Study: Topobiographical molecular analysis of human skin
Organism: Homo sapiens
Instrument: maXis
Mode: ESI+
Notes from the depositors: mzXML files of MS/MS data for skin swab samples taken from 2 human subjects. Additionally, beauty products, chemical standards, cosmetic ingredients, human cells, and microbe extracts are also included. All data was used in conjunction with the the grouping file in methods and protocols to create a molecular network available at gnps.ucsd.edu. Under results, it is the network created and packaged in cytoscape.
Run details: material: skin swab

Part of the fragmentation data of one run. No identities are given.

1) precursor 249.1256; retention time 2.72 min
m/z 128.0633(100.0); 141.0664(47.1); 142.0720(50.0); 159.0770(61.4); 187.0728(61.4); 189.0933(60.0); 204.0759(80.0); 219.1011(58.6); 231.0944(45.7); 234.1012(40.0).

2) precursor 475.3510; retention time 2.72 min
m/z 156.0927(42.9); 171.1100(28.6); 211.0706(34.3); 260.2223(38.6); 367.1910(32.9); 371.2251(32.9); 400.2200(37.1); 455.3675(34.3); 459.2803(100.0); 460.2753(42.9).

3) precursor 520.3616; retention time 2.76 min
m/z 133.0872(8.6); 134.0906(8.0); 177.1113(21.8); 219.0995(12.5); 262.0021(8.0); 281.0962(11.1); 309.1893(14.2); 503.3038(100.0); 504.3057(21.8); 507.5050(9.0).

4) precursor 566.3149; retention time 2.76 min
m/z 133.0843(36.8); 319.1286(39.7); 338.1020(36.8); 343.1730(38.2); 369.2053(36.8); 478.2567(39.7); 505.9467(36.8); 547.3334(100.0); 548.3263(72.1); 564.3528(70.6).

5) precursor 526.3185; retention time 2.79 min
m/z 135.0964(85.7); 138.1242(82.1); 153.0548(89.3); 155.1081(85.7); 174.0666(78.6); 181.0496(78.6); 228.1198(85.7); 281.1328(100.0); 296.0565(78.6); 516.9442(82.1).

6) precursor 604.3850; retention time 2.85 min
m/z 123.0802(10.5); 133.0871(12.0); 173.0784(10.8); 199.1000(10.2); 265.1495(12.7); 365.1377(15.1); 587.3256(100.0); 588.3322(50.6); 589.3358(9.9); 591.3656(13.9).

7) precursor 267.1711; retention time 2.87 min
m/z 93.0701(21.4); 123.1200(23.3); 127.0556(23.3); 134.1139(21.4); 173.0563(36.9); 191.1105(25.2); 208.1463(21.4); 219.1004(35.9); 223.1091(21.4); 249.1139(100.0).

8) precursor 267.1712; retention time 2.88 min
m/z 97.1010(19.9); 128.0616(19.9); 173.0597(22.1); 175.0675(18.2); 175.1287(18.2); 187.0729(21.0); 249.1118(100.0); 250.1531(21.5); 251.1822(18.2); 265.1401(26.0).

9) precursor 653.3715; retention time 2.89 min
m/z 115.0375(51.9); 133.0851(50.0); 152.0432(44.2); 181.0497(46.1); 225.0942(44.2); 259.0947(44.2); 267.1634(71.1); 275.0788(44.2); 337.1006(100.0); 635.3843(86.5).

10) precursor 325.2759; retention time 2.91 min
m/z 95.0871(11.3); 97.0984(23.0); 107.0720(21.5); 163.1319(44.5); 267.2698(22.3); 273.1606(11.3); 285.2791(100.0); 286.2790(25.4); 303.2885(12.1); 323.1830(13.3).

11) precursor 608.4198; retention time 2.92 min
m/z 133.0895(28.8); 177.1107(36.4); 221.1424(29.4); 265.1638(16.9); 267.1564(68.5); 365.1391(44.0); 486.2375(16.3); 591.3581(100.0); 592.3689(17.4); 593.3636(22.3).

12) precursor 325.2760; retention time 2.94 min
m/z 107.0703(36.4); 133.0866(10.8); 163.1332(100.0); 225.1150(12.1); 267.2683(25.2); 268.2683(9.8); 283.2669(10.8); 285.2778(97.4); 286.2831(20.0); 303.2895(14.4).

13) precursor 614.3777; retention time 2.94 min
m/z 125.0578(51.1); 135.0802(58.1); 172.0710(51.1); 267.1568(65.1); 279.1329(58.1); 315.1772(51.1); 351.1855(76.7); 451.1052(53.5); 501.2174(53.5); 612.3206(100.0).

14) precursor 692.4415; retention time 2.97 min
m/z 99.0424(30.0); 133.0833(42.0); 159.0826(26.0); 256.1036(28.0); 499.2654(36.0); 507.3266(28.0); 556.3341(26.0); 608.0829(26.0); 675.3794(100.0); 676.3845(53.0).

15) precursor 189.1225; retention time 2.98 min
m/z 97.1007(26.7); 125.0955(100.0); 126.0984(10.8); 135.0802(6.7); 149.9679(6.1); 153.0887(11.4); 155.0090(5.8); 171.0999(36.1); 172.1044(7.4); 187.1173(10.5).

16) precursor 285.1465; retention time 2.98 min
m/z 103.0737(60.0); 137.0946(60.0); 213.1844(60.0); 241.1374(65.0); 247.0796(100.0); 247.2462(95.0); 254.0914(62.5); 261.0396(90.0); 283.1220(92.5); 283.1510(90.0).

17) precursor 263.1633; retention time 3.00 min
m/z 125.0952(43.7); 143.1079(19.8); 171.1018(64.1); 189.1115(48.5); 209.1531(19.5); 227.1273(88.9); 227.1632(14.2); 228.1291(28.7); 245.1376(100.0); 246.1395(21.2).

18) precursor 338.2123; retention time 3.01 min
m/z 122.0655(24.3); 166.0891(37.8); 232.1378(21.6); 254.1643(27.9); 261.1306(25.2); 271.1753(24.3); 283.1799(46.8); 307.1765(39.7); 319.1980(42.4); 329.1856(100.0).

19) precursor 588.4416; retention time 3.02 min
m/z 142.0728(80.0); 147.0325(100.0); 201.1244(83.3); 203.1086(76.6); 216.1117(76.6); 290.1658(89.9); 301.1064(86.7); 397.1333(80.0); 520.1539(80.0); 575.0492(83.3).

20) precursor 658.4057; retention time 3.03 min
m/z 115.0481(51.2); 129.1030(100.0); 168.0678(51.2); 379.6961(53.6); 482.1951(56.1); 552.6494(65.8); 580.1523(56.1); 640.3320(53.6); 651.2957(58.5); 656.3486(82.9).

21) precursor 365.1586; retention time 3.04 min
m/z 137.0514(46.8); 147.0518(46.8); 191.0691(51.1); 236.1368(57.5); 243.0894(70.2); 243.1483(49.0); 246.1492(46.8); 305.0869(49.0); 317.1249(61.7); 363.1783(100.0).

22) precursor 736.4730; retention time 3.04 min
m/z 99.0451(29.3); 161.1176(31.7); 208.0916(32.9); 265.1069(32.9); 365.1896(48.8); 383.1830(31.7); 504.2307(31.7); 719.4039(100.0); 720.4194(80.5); 733.4796(34.1).

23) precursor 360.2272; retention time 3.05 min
m/z 105.0332(50.2); 133.0848(30.4); 134.0884(16.0); 163.0744(100.0); 210.1224(12.2); 219.1203(17.7); 221.0646(13.9); 241.0788(15.6); 343.1561(13.5); 351.1898(17.3).

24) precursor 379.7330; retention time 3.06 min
m/z 125.0978(17.2); 171.1046(14.9); 189.1101(17.2); 241.1324(17.2); 248.1383(38.0); 362.2257(15.2); 369.2152(14.9); 371.1970(100.0); 371.7030(25.7); 372.2038(20.5).

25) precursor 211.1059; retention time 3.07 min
m/z 121.0667(39.4); 125.9861(59.1); 143.0485(36.4); 147.0688(40.9); 149.0598(100.0); 164.1017(36.4); 175.1212(45.5); 189.0546(40.9); 191.1450(45.5); 209.0829(53.0).

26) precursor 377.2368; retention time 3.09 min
m/z 107.0870(8.6); 125.0975(15.3); 155.1018(6.1); 171.1014(92.0); 172.1040(8.6); 189.1125(100.0); 212.1725(14.4); 248.1389(32.6); 329.1903(6.1); 375.1929(7.1).

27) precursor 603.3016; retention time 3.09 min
m/z 209.0498(17.1); 227.0585(56.3); 245.0707(49.9); 263.0821(37.1); 264.0794(8.3); 413.1764(8.1); 415.1630(100.0); 416.1663(30.9); 433.1772(7.8); 561.6786(8.6).

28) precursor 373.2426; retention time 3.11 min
m/z 107.0852(14.1); 109.1001(46.7); 133.0881(15.6); 135.1155(30.4); 153.0934(15.2); 175.1492(21.0); 177.1141(17.4); 193.1591(48.9); 211.1686(100.0); 212.1731(19.9).

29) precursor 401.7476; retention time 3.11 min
m/z 274.1400(11.5); 296.1523(15.8); 382.2202(20.3); 382.7213(19.4); 390.7342(17.7); 391.2312(18.9); 393.2099(100.0); 393.7125(40.7); 394.7149(13.6); 395.2250(17.2).

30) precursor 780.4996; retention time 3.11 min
m/z 207.0890(35.2); 302.1458(38.0); 327.1877(32.4); 338.1128(33.8); 371.2096(38.0); 401.1128(35.2); 680.6310(33.8); 719.4107(35.2); 763.4330(100.0); 764.4402(70.4).

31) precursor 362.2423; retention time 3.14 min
m/z 105.0338(17.8); 133.0847(39.4); 155.0975(17.8); 163.0753(100.0); 164.0789(51.9); 177.1122(34.8); 199.1264(31.8); 221.1380(28.8); 265.1649(19.3); 343.1544(17.8).

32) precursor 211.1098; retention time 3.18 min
m/z 105.0329(29.4); 106.0379(7.4); 110.1059(2.0); 145.1079(2.1); 149.0596(100.0); 150.0629(13.5); 180.0744(2.1); 193.1220(2.3); 209.1483(2.7); 211.1127(2.3).

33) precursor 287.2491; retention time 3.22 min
m/z 97.1101(7.4); 134.0700(7.4); 135.1126(7.4); 184.1687(100.0); 185.1711(15.4); 186.1718(8.3); 201.1869(7.7); 217.2003(12.7); 285.1640(9.3); 285.2786(29.6).

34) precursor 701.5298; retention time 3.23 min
m/z 122.0677(100.0); 133.0934(96.4); 166.0814(82.2); 184.0500(85.7); 265.1102(100.0); 341.1393(89.2); 379.0263(82.2); 399.1944(89.2); 406.2523(82.2); 609.0687(100.0).

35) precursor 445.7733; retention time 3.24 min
m/z 233.0783(100.0); 234.0811(23.3); 426.2466(7.0); 427.2501(6.4); 434.7621(7.1); 435.2573(9.2); 436.7622(5.9); 437.2387(17.4); 437.2903(7.0); 437.7384(9.2).

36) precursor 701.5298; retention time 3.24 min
m/z 265.1393(77.4); 362.1754(100.0); 415.2495(87.2); 507.0337(80.7); 537.2965(80.7); 615.8188(83.9); 628.3096(90.3); 676.8600(90.3); 695.3154(93.6); 698.5380(87.2).

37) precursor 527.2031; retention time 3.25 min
m/z 125.0603(7.2); 140.0461(7.0); 153.0536(15.1); 154.0598(9.0); 181.0495(100.0); 185.0784(23.9); 199.0594(9.5); 325.0922(9.0); 343.1031(35.9); 344.1046(11.7).

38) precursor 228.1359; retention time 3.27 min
m/z 105.0335(29.5); 106.0365(3.9); 109.0985(4.2); 149.0596(100.0); 150.0625(14.8); 186.9571(3.7); 208.0572(3.9); 211.0943(5.5); 211.1300(4.2); 213.1118(4.2).

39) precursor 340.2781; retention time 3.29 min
m/z 100.1110(35.8); 141.1115(25.8); 163.0740(100.0); 209.1649(28.9); 210.1482(24.2); 227.1718(30.5); 228.1635(16.3); 276.7279(48.9); 331.7564(21.1); 338.1076(55.3).

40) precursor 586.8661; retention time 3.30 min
m/z 133.0875(29.2); 243.1217(17.8); 568.3389(19.0); 575.8441(51.0); 576.3472(49.0); 576.8420(22.5); 578.3202(37.9); 578.8219(28.5); 584.3577(100.0); 584.8594(30.8).

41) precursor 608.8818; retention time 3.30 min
m/z 267.1557(32.2); 337.1996(28.2); 393.2127(38.7); 589.8370(36.3); 597.8541(47.6); 600.3328(43.5); 600.8281(29.0); 606.3783(79.0); 606.8727(100.0); 607.3718(74.2).

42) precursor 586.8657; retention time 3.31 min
m/z 133.0860(38.6); 183.1153(26.8); 437.2334(26.8); 481.2562(27.4); 575.8429(77.8); 576.8492(26.1); 578.3199(89.5); 578.8197(37.3); 584.3570(54.9); 584.8583(100.0).

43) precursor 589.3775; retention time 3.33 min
m/z 133.0855(61.8); 283.1732(54.6); 359.2076(69.1); 365.1361(58.2); 375.2002(69.1); 514.2850(85.5); 545.3163(63.7); 578.3199(60.0); 586.3173(70.9); 587.3329(100.0).

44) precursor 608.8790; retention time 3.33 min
m/z 349.1845(35.7); 589.3395(33.0); 597.8588(78.0); 598.3526(29.1); 598.8666(39.0); 600.3350(100.0); 600.8456(56.0); 606.3724(72.0); 606.8740(81.3); 607.3699(42.3).

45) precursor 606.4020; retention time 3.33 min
m/z 111.0431(27.4); 133.0854(39.1); 287.1577(32.2); 289.1056(30.8); 437.2316(32.2); 589.3439(34.3); 597.8564(79.5); 598.3556(84.3); 600.3333(100.0); 600.8357(56.2).

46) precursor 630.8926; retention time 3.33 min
m/z 173.0791(34.2); 365.1331(40.8); 514.7946(30.8); 619.8684(53.3); 620.3690(28.3); 620.8657(75.0); 621.3752(29.2); 622.3433(100.0); 628.3886(90.9); 628.8764(49.2).

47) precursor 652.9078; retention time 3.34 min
m/z 133.0879(44.0); 305.1590(44.0); 337.1016(33.6); 437.2369(35.4); 633.3731(28.4); 641.8840(37.1); 644.3672(36.2); 644.8624(30.2); 650.3933(100.0); 650.8962(61.2).

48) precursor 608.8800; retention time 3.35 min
m/z 133.0862(51.2); 151.0910(22.6); 437.2386(21.7); 589.3429(23.6); 597.8567(53.2); 600.3354(60.1); 600.8351(21.2); 606.3683(79.8); 606.8705(100.0); 607.3721(23.6).

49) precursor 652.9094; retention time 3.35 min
m/z 133.0852(53.4); 305.1523(50.0); 338.1096(57.6); 393.2072(39.0); 642.3759(39.0); 644.3562(92.4); 644.8494(34.7); 650.3857(100.0); 650.8956(58.5); 651.3945(39.0).

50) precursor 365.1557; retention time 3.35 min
m/z 109.1007(33.3); 158.1237(33.3); 196.1175(33.3); 251.1255(46.7); 255.0527(30.7); 278.0545(30.7); 301.0411(40.0); 309.1671(76.0); 363.1754(100.0); 363.2204(29.3).

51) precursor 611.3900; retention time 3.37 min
m/z 113.0587(40.3); 133.0876(49.3); 239.1626(43.3); 507.9298(43.3); 539.1188(38.8); 547.7951(40.3); 600.3343(62.7); 608.8522(79.1); 609.3538(100.0); 609.8469(67.2).

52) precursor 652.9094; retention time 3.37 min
m/z 205.0428(20.0); 259.1171(22.6); 337.1033(21.0); 481.2619(22.1); 641.8913(21.6); 644.3627(29.5); 644.8613(30.5); 650.3954(100.0); 650.9030(26.3); 651.4000(32.1).

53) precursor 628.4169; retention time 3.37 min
m/z 111.0439(37.5); 133.0825(50.9); 349.1817(37.5); 365.1341(56.2); 393.2072(44.6); 481.2652(55.4); 619.8672(100.0); 620.3699(67.9); 620.8787(46.4); 622.3460(94.6).

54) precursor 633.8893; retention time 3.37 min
m/z 261.1407(13.9); 337.1090(13.5); 365.1335(13.2); 589.3303(13.5); 622.3510(21.1); 622.8430(53.4); 623.8587(21.8); 630.8577(100.0); 631.3580(63.9); 631.8617(44.0).

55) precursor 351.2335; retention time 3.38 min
m/z 100.0752(81.3); 109.1007(71.9); 117.0722(71.9); 148.1316(100.0); 190.2018(87.5); 206.0890(71.9); 210.0696(71.9); 212.0481(81.3); 307.1421(75.0); 349.1962(90.7).

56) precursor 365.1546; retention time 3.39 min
m/z 110.0663(50.0); 123.0803(42.6); 149.0598(44.4); 213.0538(44.4); 223.1476(50.0); 245.1148(51.8); 251.1255(100.0); 252.1290(40.7); 262.1502(44.4); 363.2184(90.8).

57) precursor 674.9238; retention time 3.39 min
m/z 133.0881(40.9); 181.0470(31.5); 437.2377(37.8); 481.2633(32.3); 663.8961(44.1); 664.3981(41.7); 664.8843(44.1); 672.4114(100.0); 672.9109(77.2); 673.4089(71.7).

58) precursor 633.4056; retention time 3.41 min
m/z 133.0859(100.0); 195.1247(43.0); 221.1384(59.7); 365.1387(47.2); 536.3132(48.6); 611.3503(70.8); 622.3494(45.8); 630.3658(43.0); 630.8476(54.2); 631.8589(44.4).

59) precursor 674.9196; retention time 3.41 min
m/z 133.0855(69.5); 181.0487(49.2); 335.1790(29.7); 343.1544(28.9); 383.2609(30.5); 660.4607(29.7); 663.8941(39.8); 664.3957(68.0); 672.4142(100.0); 672.9092(81.2).

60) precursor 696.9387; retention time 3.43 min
m/z 133.0876(33.3); 351.1816(23.9); 677.3928(31.1); 685.9116(49.3); 686.4052(21.0); 686.9076(30.4); 688.8943(31.1); 694.4191(100.0); 694.9235(91.3); 695.4246(42.0).

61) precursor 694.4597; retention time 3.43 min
m/z 133.0838(77.0); 217.1006(41.4); 351.2177(52.9); 375.1885(41.4); 569.3115(37.9); 650.8376(32.2); 685.9077(37.9); 686.4060(74.7); 688.3937(100.0); 689.3858(50.6).

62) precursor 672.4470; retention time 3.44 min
m/z 133.0838(73.1); 151.0388(48.7); 261.1263(60.3); 313.0959(55.2); 343.1092(39.8); 663.8984(50.0); 664.4002(66.7); 666.3766(100.0); 666.8726(73.1); 670.4603(43.6).

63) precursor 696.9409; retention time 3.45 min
m/z 133.0835(45.7); 393.2101(25.0); 407.2166(25.7); 685.9081(45.7); 688.3928(31.4); 688.8851(22.8); 689.3990(30.0); 694.4209(100.0); 694.9221(79.3); 695.4232(38.6).

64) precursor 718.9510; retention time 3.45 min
m/z 133.0841(52.8); 305.1535(35.2); 391.1920(27.5); 525.2836(25.4); 707.9088(26.1); 708.9312(31.0); 710.8874(26.8); 716.4323(100.0); 716.9312(82.4); 717.4354(81.0).

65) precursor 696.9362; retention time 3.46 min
m/z 133.0844(23.6); 437.2392(18.5); 685.9051(19.6); 686.4146(34.3); 688.3840(34.3); 688.8780(19.2); 693.4095(14.0); 694.4202(100.0); 694.9254(78.6); 695.4219(71.6).

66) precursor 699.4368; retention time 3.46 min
m/z 133.0858(18.6); 337.1082(15.4); 437.2288(14.0); 591.3042(13.3); 688.3840(21.4); 688.8911(26.3); 696.3728(25.3); 696.8966(93.4); 697.3975(100.0); 697.9017(49.5).

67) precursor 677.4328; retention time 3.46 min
m/z 133.0852(52.0); 137.0589(30.9); 151.0381(64.3); 337.1025(46.4); 365.1363(52.9); 366.1357(41.5); 667.9003(30.9); 674.8860(69.1); 675.3826(100.0); 675.8983(39.9).

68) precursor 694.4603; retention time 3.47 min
m/z 133.0864(75.0); 177.1082(78.8); 243.1226(40.0); 287.1507(50.0); 371.2211(38.8); 613.3455(51.3); 685.9122(100.0); 686.3987(43.8); 687.4276(50.0); 688.3911(42.5).

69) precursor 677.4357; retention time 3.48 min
m/z 151.0386(37.7); 225.1299(29.5); 313.0941(41.0); 337.1034(42.6); 365.1315(100.0); 366.1407(36.1); 367.1927(27.1); 602.8511(35.2); 674.8755(39.3); 675.4053(52.5).

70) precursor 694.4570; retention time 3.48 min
m/z 107.0503(42.4); 122.0743(49.1); 133.0851(78.0); 278.1472(44.1); 393.2152(47.4); 509.5484(45.8); 685.8914(52.5); 686.9191(100.0); 688.3881(67.8); 691.3475(45.8).

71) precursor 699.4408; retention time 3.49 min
m/z 133.0850(20.9); 246.1679(12.4); 263.1650(14.5); 277.0938(14.5); 349.1862(14.1); 393.2201(13.2); 696.9006(100.0); 697.2426(26.1); 697.3975(30.3); 697.8934(23.5).

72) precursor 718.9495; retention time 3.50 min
m/z 177.1127(43.2); 393.2113(29.1); 481.2506(26.9); 525.2891(27.7); 569.3079(27.7); 707.9218(51.1); 708.4249(30.5); 716.4346(100.0); 716.9346(91.5); 717.4360(87.2).

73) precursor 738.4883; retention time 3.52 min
m/z 120.0813(50.9); 133.0835(100.0); 243.1235(63.7); 249.1474(56.4); 305.1555(60.0); 423.2230(54.6); 569.3034(58.2); 683.9671(60.0); 729.9325(100.0); 732.9025(58.2).

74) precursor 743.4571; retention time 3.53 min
m/z 139.0721(11.6); 526.2962(14.8); 690.4013(12.0); 732.4224(13.2); 733.9166(16.0); 739.4507(12.0); 740.3976(23.6); 740.9250(100.0); 741.4284(67.2); 741.9337(56.4).

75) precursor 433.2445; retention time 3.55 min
m/z 107.0491(27.3); 131.0471(15.9); 149.0616(10.1); 187.1113(13.7); 307.1686(100.0); 308.1737(21.3); 349.1806(12.3); 361.1797(21.5); 362.1806(13.7); 379.1920(15.5).

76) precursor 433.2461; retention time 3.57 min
m/z 107.0495(41.1); 131.0473(13.6); 133.0655(18.0); 187.1148(16.0); 213.1255(16.6); 307.1678(100.0); 308.1735(35.2); 349.1824(16.6); 361.1796(19.0); 379.1909(19.4).

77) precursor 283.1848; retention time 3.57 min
m/z 107.0488(100.0); 108.0513(15.8); 133.0683(8.2); 135.1195(8.2); 147.0811(33.7); 171.1204(8.2); 177.1623(9.3); 189.1259(31.3); 201.1865(7.9); 265.1653(8.2).

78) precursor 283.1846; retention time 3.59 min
m/z 103.0740(11.3); 107.0493(100.0); 108.0503(12.9); 135.1148(11.0); 147.0834(11.5); 171.1151(9.4); 173.1551(11.5); 189.1265(23.3); 229.2171(15.0); 247.2382(9.4).

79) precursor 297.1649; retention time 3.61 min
m/z 107.0496(21.6); 133.0648(42.6); 163.1504(10.8); 177.0887(13.6); 211.0780(11.6); 239.2381(20.5); 240.2367(9.7); 257.2469(100.0); 258.2513(18.8); 275.2560(22.7).

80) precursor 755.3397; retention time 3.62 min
m/z 95.0487(21.1); 136.0547(9.3); 245.1368(19.3); 305.0834(10.0); 335.1241(15.6); 337.1076(39.6); 337.1407(100.0); 338.0995(17.8); 338.1425(33.3); 415.2329(16.7).

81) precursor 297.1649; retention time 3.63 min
m/z 103.0752(22.9); 105.0695(16.8); 107.0493(41.4); 108.0513(15.4); 121.0659(12.9); 133.0645(93.6); 239.2336(26.1); 257.2473(100.0); 258.2527(26.8); 275.2586(31.4).

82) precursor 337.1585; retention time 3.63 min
m/z 147.1121(26.6); 222.0737(26.6); 236.1313(26.6); 252.1840(29.1); 257.2066(26.6); 276.1678(27.8); 276.2670(26.6); 311.1557(29.1); 335.1241(36.7); 335.1762(100.0).

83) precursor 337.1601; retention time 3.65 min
m/z 109.1013(61.0); 128.0682(40.7); 179.0727(40.7); 195.0692(45.7); 196.0979(39.0); 284.2146(40.7); 291.1985(57.6); 335.1245(69.5); 335.1862(57.6); 335.2164(100.0).

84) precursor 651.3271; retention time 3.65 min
m/z 243.1534(10.1); 335.1763(9.1); 337.1042(45.8); 337.1408(100.0); 338.1432(23.2); 339.1432(10.8); 625.6663(8.8); 648.3677(12.1); 649.3640(10.1); 651.3181(9.8).

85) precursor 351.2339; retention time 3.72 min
m/z 103.0545(47.1); 181.1258(43.1); 221.1444(41.2); 246.1586(45.1); 287.1989(43.1); 315.1879(41.2); 317.2055(47.1); 335.1946(47.1); 349.1602(76.5); 349.2009(100.0).

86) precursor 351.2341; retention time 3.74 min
m/z 116.0718(19.9); 121.1053(17.6); 223.0970(19.1); 245.1770(23.5); 265.0519(19.1); 333.2090(25.7); 335.1472(19.9); 336.1416(30.1); 349.1601(35.3); 349.1997(100.0).

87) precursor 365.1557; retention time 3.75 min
m/z 117.0936(61.1); 118.0400(69.4); 163.1022(66.7); 164.0787(66.7); 167.0686(61.1); 243.0970(100.0); 244.1010(69.4); 250.0920(63.9); 271.0869(63.9); 337.0973(75.0).

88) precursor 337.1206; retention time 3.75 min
m/z 119.0856(27.9); 125.9643(23.1); 126.9077(26.9); 137.0980(22.1); 166.0856(37.5); 197.1266(21.2); 211.1572(21.2); 320.1736(35.6); 331.1953(22.1); 335.1837(100.0).

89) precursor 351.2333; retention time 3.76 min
m/z 152.1043(21.6); 153.0951(24.3); 183.1385(31.5); 211.1320(36.9); 212.1723(24.3); 227.1219(34.2); 317.1744(28.8); 334.0161(23.4); 349.1644(34.2); 349.1957(100.0).

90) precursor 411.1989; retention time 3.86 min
m/z 102.0679(8.2); 105.0296(8.6); 195.1113(24.4); 209.1541(8.2); 217.0824(100.0); 218.0880(14.0); 269.0742(9.0); 405.7554(8.2); 409.2164(10.8); 409.2477(8.6).

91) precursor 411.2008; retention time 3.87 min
m/z 100.0731(7.6); 111.0739(7.6); 121.1008(6.3); 195.0940(6.8); 195.1144(8.6); 217.0825(100.0); 218.0874(14.7); 235.0906(6.3); 393.1711(6.5); 409.2526(11.0).

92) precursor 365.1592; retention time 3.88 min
m/z 147.0807(48.0); 161.1277(46.0); 162.0906(52.0); 178.0949(42.0); 199.1105(46.0); 207.1318(48.0); 217.1387(42.0); 232.1006(42.0); 363.1758(98.0); 363.2119(100.0).

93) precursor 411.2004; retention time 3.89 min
m/z 114.0925(8.4); 124.0813(9.1); 131.0849(7.8); 176.0762(8.1); 217.0825(100.0); 218.0835(15.3); 252.1112(8.8); 406.3080(9.1); 409.2166(8.8); 411.1995(8.4).

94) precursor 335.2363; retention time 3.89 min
m/z 149.0622(100.0); 150.0636(83.4); 151.1129(88.9); 157.0727(63.9); 196.0588(63.9); 200.1499(66.7); 277.1761(72.2); 301.6689(63.9); 314.0539(72.2); 333.1686(63.9).

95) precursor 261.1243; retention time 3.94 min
m/z 99.0415(75.9); 103.0524(75.9); 125.0933(82.8); 143.1102(96.6); 162.0071(86.2); 197.1488(89.7); 227.1712(79.3); 228.1617(75.9); 232.1369(79.3); 259.0990(100.0).

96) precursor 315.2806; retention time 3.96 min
m/z 105.0308(7.7); 107.0440(4.8); 149.0256(7.1); 149.0588(29.5); 155.1055(4.2); 193.1577(4.6); 212.2004(100.0); 213.2051(22.9); 214.2014(4.4); 276.1214(4.4).

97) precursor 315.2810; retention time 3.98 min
m/z 91.0567(6.9); 105.0338(20.5); 107.0474(6.2); 149.0228(13.3); 149.0597(45.1); 150.0624(11.0); 209.1176(9.5); 212.2001(100.0); 213.2037(28.0); 237.0793(6.9).

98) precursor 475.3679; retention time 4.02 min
m/z 159.1160(14.6); 163.0747(32.1); 382.2814(21.2); 403.3011(19.2); 421.3075(41.7); 422.3128(21.5); 439.3226(100.0); 440.3236(44.4); 457.3308(54.6); 458.3352(26.1).

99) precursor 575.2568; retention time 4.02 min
m/z 108.0503(9.8); 133.0842(14.6); 160.9890(9.1); 178.0764(10.9); 226.1811(9.8); 261.1112(34.2); 337.1052(100.0); 338.1119(17.5); 414.9133(10.2); 568.4034(10.2).

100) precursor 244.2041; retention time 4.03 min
m/z 121.1000(7.0); 156.1373(5.4); 163.1522(10.0); 180.1764(15.6); 181.1609(7.7); 198.1853(7.1); 208.1692(17.9); 209.1605(7.1); 226.1801(100.0); 227.1850(21.9).

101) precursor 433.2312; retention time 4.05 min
m/z 101.0581(27.5); 111.0433(51.4); 151.0788(27.5); 155.0699(100.0); 167.0668(23.9); 201.1093(28.9); 227.1270(26.0); 261.1186(28.2); 389.1856(36.6); 401.2175(49.3).

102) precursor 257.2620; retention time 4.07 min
m/z 105.0332(23.8); 106.0363(5.4); 117.0901(21.1); 123.0410(4.4); 163.0755(100.0); 164.0783(13.0); 165.0811(3.6); 167.0847(2.9); 239.1279(5.0); 240.1346(3.6).

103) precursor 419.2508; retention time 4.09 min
m/z 171.1013(12.6); 189.1129(12.6); 213.1122(63.9); 227.1277(76.5); 231.1226(58.0); 245.1379(44.7); 261.1102(17.1); 383.2088(31.6); 401.2180(100.0); 402.2204(24.7).

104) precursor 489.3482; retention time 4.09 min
m/z 159.0782(10.0); 175.1147(9.0); 199.1107(9.3); 261.1067(13.8); 377.2402(10.0); 435.2885(16.5); 441.2936(12.3); 453.2983(100.0); 454.3026(32.8); 455.3123(10.8).

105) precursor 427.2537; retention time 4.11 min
m/z 117.0925(57.1); 179.1047(55.1); 224.1436(46.9); 267.1140(91.9); 285.0835(55.1); 295.0551(46.9); 321.2061(46.9); 339.2471(51.0); 359.2454(100.0); 373.1875(46.9).

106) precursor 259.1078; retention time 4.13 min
m/z 97.1063(44.9); 117.0894(42.8); 123.1200(42.8); 125.0534(46.9); 139.1121(49.0); 159.1378(59.2); 163.0765(73.5); 164.0805(71.4); 193.0530(46.9); 257.2510(100.0).

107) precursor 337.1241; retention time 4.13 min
m/z 99.0456(42.9); 127.1497(39.3); 160.1149(35.7); 166.1583(35.7); 180.1092(33.9); 195.1526(37.5); 238.1583(35.7); 243.1329(41.1); 297.0598(41.1); 335.2131(100.0).

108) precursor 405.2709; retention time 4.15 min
m/z 171.1003(11.9); 189.1110(8.6); 217.1441(15.9); 227.1289(20.2); 245.1358(33.1); 369.2262(33.2); 387.2376(100.0); 388.2389(23.1); 389.2389(10.1); 403.2416(7.6).

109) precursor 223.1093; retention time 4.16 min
m/z 110.0329(4.0); 110.0559(4.0); 121.0293(13.7); 149.0238(100.0); 150.0262(13.0); 185.1070(4.1); 199.1051(4.0); 204.0873(4.0); 207.0485(4.0); 209.0104(4.5).

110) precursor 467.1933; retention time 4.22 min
m/z 113.0966(5.3); 168.1064(6.3); 245.0775(100.0); 246.0829(19.8); 247.0873(8.1); 429.2518(11.9); 430.2531(6.9); 444.5165(6.5); 460.7925(5.5); 465.2717(7.3).

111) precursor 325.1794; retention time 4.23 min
m/z 109.0985(8.8); 111.1200(13.4); 129.0714(8.1); 141.1618(7.8); 247.2498(8.1); 267.2678(8.1); 285.2792(100.0); 286.2740(17.9); 287.1705(9.4); 291.1984(8.5).

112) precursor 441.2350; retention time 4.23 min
m/z 112.0819(71.4); 147.1169(65.7); 149.1398(65.7); 167.9879(62.9); 193.1661(65.7); 214.2131(62.9); 215.1061(68.6); 402.2268(71.4); 403.3081(65.7); 439.2276(100.0).

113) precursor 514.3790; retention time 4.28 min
m/z 131.0858(12.8); 145.0992(14.6); 159.1176(11.3); 437.3064(20.4); 438.3044(13.9); 455.3109(23.4); 473.3249(100.0); 474.3265(33.2); 491.3358(19.0); 511.2503(15.7).

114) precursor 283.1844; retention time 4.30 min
m/z 107.0484(100.0); 108.0522(19.7); 133.0661(12.3); 143.0484(8.0); 181.1581(8.7); 189.1283(43.3); 190.1295(18.7); 211.1485(10.0); 229.2231(8.7); 274.1824(8.0).

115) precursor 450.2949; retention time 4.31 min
m/z 125.0966(13.8); 171.0971(10.2); 189.1112(7.9); 227.1276(100.0); 228.1296(11.8); 245.1378(43.2); 246.1431(10.7); 397.2222(36.5); 415.2313(84.5); 416.2357(26.4).

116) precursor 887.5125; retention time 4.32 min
m/z 128.0592(5.5); 143.0746(6.8); 202.1060(5.2); 215.0608(6.2); 279.1627(5.0); 453.2527(5.9); 455.2256(100.0); 456.2275(20.1); 457.2164(11.2); 477.1962(6.0).

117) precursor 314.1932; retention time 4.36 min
m/z 107.0487(100.0); 107.0750(7.0); 108.0519(6.8); 133.0653(40.5); 149.0242(9.1); 149.0582(13.8); 191.1108(6.2); 203.0407(5.6); 247.0634(6.4); 297.1462(8.9).

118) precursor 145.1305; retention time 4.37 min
m/z 99.0793(33.9); 103.0763(100.0); 104.0092(35.6); 104.0762(39.0); 109.0986(32.2); 115.0768(77.9); 117.0887(88.1).
